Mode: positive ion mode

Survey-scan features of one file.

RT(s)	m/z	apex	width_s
819	185.988	5.4e0	3
820	102.031	5.1e0	6
820	111.987	9.1e0	4
820	249.902	4.1e0	4
821	142.995	1.8e1	4
821	101.011	7.9e0	10
821	100.967	8.0e0	4
821	109.527	5.1e0	8
822	447.270	1.8e1	4
822	246.891	9.1e0	5
822	270.116	7.1e0	4
823	102.129	5.1e0	3
824	154.972	1.7e1	7
824	115.969	3.2e1	7
824	154.975	2.3e1	16
824	113.971	2.2e1	14
824	790.593	1.2e1	11
825	185.997	9.1e0	10
825	102.136	6.2e0	4
825	102.509	5.1e0	5
826	158.969	1.5e1	6
826	570.468	8.1e0	6
827	145.960	2.3e1	5
827	337.291	7.1e0	9
828	140.967	1.2e1	4
828	103.959	4.1e0	4
828	115.972	2.9e1	7
828	142.998	1.8e1	8
828	149.022	4.4e0	4
829	526.442	1.4e1	5
829	158.975	1.1e1	4
829	153.962	5.1e0	8
830	125.974	1.3e1	4
830	102.094	1.1e1	12
830	101.016	1.1e1	6
830	244.888	6.1e0	4
830	100.961	1.1e1	9
831	113.021	3.2e1	13
831	391.806	5.1e0	6
831	112.521	3.8e1	15
832	101.513	2.0e1	5
832	144.990	1.2e1	5
832	138.987	1.3e1	5
832	137.975	1.2e1	4
832	795.583	7.1e0	4
833	746.580	1.5e1	3
833	594.600	6.2e0	4
833	110.524	4.1e0	5
833	110.024	2.5e1	11
834	102.035	7.1e0	5
834	313.915	1.6e1	7
834	195.995	7.1e0	2
835	186.988	3.8e1	10
835	102.131	1.3e1	5
835	158.966	9.1e0	4
835	169.986	6.1e0	3
835	127.978	4.1e0	5
835	141.000	4.1e1	7
835	141.990	3.9e1	4
836	115.973	2.5e1	7
836	702.545	1.3e1	4
836	246.896	6.1e0	4
836	113.967	2.3e1	5
836	113.018	1.7e1	2
836	256.930	1.6e1	7
836	584.506	6.2e0	3
836	224.988	6.1e0	6
837	186.003	1.0e1	4
837	114.022	9.1e0	9
837	101.971	5.1e0	5
838	564.570	6.1e0	3
838	101.015	1.1e1	4
839	113.019	3.1e1	4
839	165.984	1.1e1	7
839	178.999	1.0e1	4
839	606.618	6.6e0	8
839	102.508	4.1e0	10
839	182.967	4.2e1	4
839	284.924	2.6e1	4
839	167.996	6.6e0	6
839	112.975	5.0e0	4
840	112.524	3.4e1	6
840	145.960	2.7e1	10
840	746.559	8.1e0	6
840	478.457	6.1e0	6
840	239.893	5.1e0	4
841	142.999	2.0e1	3
841	113.971	2.0e1	9
841	137.974	1.6e1	5
841	154.993	1.5e1	4
842	140.964	9.1e0	4
842	259.893	4.1e0	6
842	101.976	5.7e0	4
843	241.896	2.3e1	24
843	101.076	2.3e1	33
843	311.273	1.0e1	4
843	146.986	9.9e0	5
844	102.134	8.3e0	6
844	223.996	2.7e1	6
845	101.013	1.1e1	9
845	156.997	1.0e1	5
845	443.343	1.1e1	4
846	504.475	6.1e0	3
846	213.896	5.1e0	6
846	606.603	4.2e0	5
846	245.891	1.9e1	2
846	594.610	1.4e1	3
846	168.001	5.1e0	6
847	464.432	5.1e0	5
847	115.969	2.9e1	11
847	448.269	2.0e1	4
847	137.968	1.0e1	6
847	247.888	6.1e0	4
848	746.586	1.4e1	6
848	644.608	4.1e0	4
848	186.985	2.9e1	3
849	110.022	2.5e1	12
849	790.580	8.1e0	6
849	141.005	4.2e1	4
849	138.984	1.5e1	3
850	378.368	1.0e1	5
850	112.523	3.4e1	12
851	311.268	2.5e1	8
851	102.093	7.8e0	14
851	160.979	4.1e0	6
852	115.974	2.2e1	5
852	101.513	1.3e1	10
852	313.913	8.1e0	4
852	109.523	7.1e0	4
853	539.203	2.4e1	6
853	526.441	1.6e1	5
853	622.643	8.1e0	3
853	188.983	6.1e0	3
853	101.017	9.1e0	5
854	540.186	7.1e0	6
854	686.559	5.2e0	4
854	112.972	5.1e0	4
854	530.484	5.1e0	3
855	145.961	2.6e1	6
855	102.133	1.0e1	10
855	157.003	1.2e1	3
855	100.961	8.1e0	4
855	467.300	8.1e0	4
855	624.644	6.1e0	5
856	594.596	8.1e0	3
856	487.375	8.1e0	4
857	270.107	2.3e1	17
857	101.969	7.1e0	4
858	137.971	1.3e1	12
858	115.968	2.6e1	3
858	101.512	1.4e1	10
858	621.643	4.0e0	6
859	245.887	2.9e1	4
859	715.219	1.0e1	3
859	113.521	5.1e0	3
860	428.435	3.2e0	3
860	539.207	2.6e1	4
860	291.887	5.1e0	3
861	183.985	8.1e0	5
861	582.621	5.1e0	5
861	241.898	2.2e1	10
861	487.382	1.3e1	7
861	112.977	9.1e0	6
861	496.485	9.1e0	3
861	421.364	7.1e0	4
861	630.594	6.3e0	7
862	166.000	1.3e1	4
862	144.994	1.9e1	8
862	422.387	1.4e1	5
862	113.964	1.4e1	6
862	338.355	9.5e0	3
863	115.972	2.9e1	5
863	443.337	1.3e1	5
863	290.622	8.1e0	10
863	302.987	6.5e0	5
863	311.273	1.9e1	3
863	158.971	1.2e1	4
863	614.526	1.0e1	9
864	313.913	1.4e1	3
864	576.554	1.1e1	4
864	149.024	7.1e0	4
864	448.275	2.0e1	4
864	493.476	6.1e0	6
865	145.958	2.4e1	5
865	215.902	7.1e0	9
865	313.283	3.9e1	7
865	245.890	2.8e1	5
865	270.105	1.8e1	3
865	114.016	1.2e1	5
865	290.622	8.1e0	10
866	284.923	2.8e1	11
866	505.268	2.0e1	5
866	285.926	1.1e1	4
867	564.566	1.2e1	7
867	117.965	1.2e1	3
867	178.999	6.1e0	8
867	141.961	2.5e1	9
867	160.987	5.1e0	7
868	142.996	2.1e1	10
868	454.446	1.1e1	4
868	522.503	9.1e0	6
868	125.974	1.1e1	7
868	146.985	9.1e0	7
869	367.199	1.6e1	4
869	562.539	9.1e0	6
869	140.476	3.0e0	5
869	113.968	1.8e1	6
869	101.013	1.1e1	6
869	485.303	9.1e0	8
870	186.985	3.1e1	5
870	102.094	8.1e0	6
870	223.998	3.6e1	3
870	144.990	1.7e1	3
871	580.593	1.4e1	6
871	137.975	1.4e1	5
871	102.128	1.1e1	3
871	450.436	6.1e0	5
871	466.439	1.7e1	4
871	480.455	9.3e0	6
871	111.119	6.1e0	5
872	113.020	3.9e1	32
872	112.520	3.1e1	13
872	101.515	1.1e1	6
872	538.532	1.3e1	4
873	492.470	1.3e1	5
873	590.562	1.1e1	3
873	506.478	1.1e1	4
873	488.436	7.3e0	6
873	634.646	7.1e0	5
873	512.558	4.1e0	5
873	115.971	2.3e1	10
874	110.021	2.1e1	15
874	140.965	1.4e1	5
874	483.293	8.1e0	3
874	702.556	8.1e0	8
874	541.204	2.2e1	5
874	102.130	1.6e1	3
874	581.589	1.0e1	3
874	111.980	8.7e0	4
874	109.526	6.1e0	4
874	927.254	5.1e0	4
875	505.269	1.8e1	4
875	456.474	8.1e0	5
875	498.521	8.1e0	6
875	488.406	4.1e0	4
875	145.962	3.1e1	10
875	480.465	1.2e1	3
875	466.268	1.2e1	4
875	520.493	1.1e1	4
875	642.625	6.1e0	4
875	591.581	5.1e0	3
875	619.447	4.1e0	3
876	224.002	3.5e1	5
876	256.273	3.5e1	8
876	245.889	2.6e1	9
876	156.992	1.0e1	4
877	138.980	1.6e1	7
877	476.448	5.1e0	4
877	662.706	6.9e0	5
877	553.570	6.1e0	6
877	539.544	5.1e0	3
878	313.284	3.5e1	8
878	539.203	2.0e1	12
878	100.017	1.8e1	3
878	606.610	1.2e1	3
878	125.975	9.6e0	5
878	494.840	7.1e0	3
878	144.988	1.8e1	6
879	112.524	2.7e1	10
879	659.297	2.3e1	5
879	141.955	1.6e1	4
879	636.637	1.4e1	4
879	114.019	1.1e1	4
879	715.238	6.1e0	3
879	188.986	6.1e0	3
880	654.344	3.2e1	6
880	113.022	3.0e1	10
880	113.966	1.3e1	13
880	485.289	1.1e1	3
880	149.029	9.1e0	6
880	490.452	8.1e0	3
881	636.317	1.7e1	4
881	338.356	1.3e1	9
881	737.379	1.0e1	4
881	566.569	1.6e1	4
881	565.541	9.1e0	5
882	113.019	3.0e1	9
882	548.519	1.5e1	7
882	692.710	6.1e0	6
882	526.436	6.1e0	3
882	161.978	5.1e0	4
883	536.523	1.4e1	3
883	645.662	7.1e0	5
883	124.970	5.1e0	4
883	188.981	5.1e0	5
883	546.506	1.5e1	9
883	535.518	1.0e1	3
883	273.174	5.1e0	4
884	506.467	1.9e1	5
884	579.572	9.1e0	4
884	156.996	1.3e1	8
884	639.165	1.0e1	6
884	518.488	9.4e0	4
884	481.465	8.1e0	4
884	271.105	7.1e0	3
884	225.013	5.1e0	5
884	671.653	4.1e0	5
885	145.960	2.5e1	4
885	496.491	1.3e1	6
885	179.002	1.1e1	4
885	616.602	1.0e1	3
885	166.998	6.1e0	6
885	112.978	5.1e0	7
885	241.892	2.4e1	10
885	115.967	2.1e1	6
885	588.545	1.1e1	5
885	101.973	7.1e0	9
885	354.929	5.1e0	4
886	642.607	5.4e0	4
886	284.921	3.2e1	6
886	524.539	1.6e1	3
886	490.463	5.1e0	4
887	223.996	3.4e1	6
887	620.610	1.2e1	2
887	110.967	4.1e0	4
887	426.421	6.1e0	4
888	113.973	1.3e1	5
888	101.017	1.2e1	4
888	662.687	1.0e1	5
888	525.515	8.1e0	5
888	610.621	1.8e1	4
888	505.268	1.4e1	6
888	600.572	1.0e1	8
888	179.000	9.1e0	4
888	658.658	8.8e0	3
888	109.523	8.1e0	5
888	555.504	6.1e0	4
889	540.453	7.1e0	2
889	240.894	6.1e0	4
889	637.310	2.2e1	7
889	554.571	1.4e1	4
889	484.498	1.1e1	6
889	511.496	8.1e0	6
890	494.493	2.1e1	3
890	564.561	2.2e1	6
890	224.995	1.2e1	3
890	684.645	7.1e0	5
890	112.124	4.1e0	4
891	145.958	3.1e1	4
891	510.511	2.1e1	3
891	480.458	2.1e1	5
891	589.558	1.6e1	4
891	283.291	1.2e1	6
891	560.538	1.4e1	6
891	448.256	1.0e1	3
892	634.626	1.6e1	6
892	156.998	1.2e1	5
892	664.681	1.0e1	5
892	516.466	1.0e1	5
892	639.576	5.9e0	3
892	101.511	2.2e1	8
892	544.503	1.2e1	4
892	593.599	1.1e1	10
892	621.593	9.1e0	4
893	138.980	2.4e1	5
893	647.603	7.1e0	3
894	562.540	2.2e1	6
894	100.964	1.6e1	4
894	186.994	3.3e1	7
894	468.465	1.7e1	9
894	497.500	1.3e1	5
894	338.351	1.3e1	10
894	549.526	8.1e0	4
895	532.497	1.7e1	6
895	149.031	9.3e0	5
895	110.978	7.1e0	4
895	256.924	2.3e1	5
895	646.623	1.9e1	6
895	634.635	1.6e1	2
895	487.392	1.1e1	5
895	490.450	7.1e0	5
896	595.606	1.5e1	5
896	483.491	1.1e1	4
896	522.520	2.5e1	7
896	453.799	2.5e1	10
896	566.582	2.1e1	4
896	588.553	1.4e1	5
896	102.091	1.2e1	4
896	623.655	9.6e0	8
897	482.477	1.8e1	4
897	552.556	2.4e1	4
897	540.558	1.7e1	9
897	146.993	1.6e1	4
897	314.283	5.1e0	5
898	580.597	2.5e1	6
898	608.615	2.0e1	3
898	624.655	1.7e1	7
898	109.524	9.1e0	5
898	282.906	7.1e0	3
898	648.664	1.5e1	5
